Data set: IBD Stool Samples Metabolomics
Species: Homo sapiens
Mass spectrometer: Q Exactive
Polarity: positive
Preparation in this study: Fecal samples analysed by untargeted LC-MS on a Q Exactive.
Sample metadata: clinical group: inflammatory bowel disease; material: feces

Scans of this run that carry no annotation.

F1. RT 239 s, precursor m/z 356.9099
63.9568 5
72.9382 6
79.0153 5
90.9767 100
220.9348 53
288.9223 23

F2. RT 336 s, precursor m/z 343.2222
80.9481 2
82.9451 1
89.0598 2
90.9767 3
91.8879 1
91.8904 2
99.0693 1
105.0337 29
106.0369 3
125.9126 1
151.0391 1
163.0755 43
164.0790 5
220.0086 1
231.0968 5
243.7784 1
268.3173 1
271.9849 1
308.8075 1
343.2222 100

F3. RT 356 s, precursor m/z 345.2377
91.8893 1
119.0858 2
345.2379 100
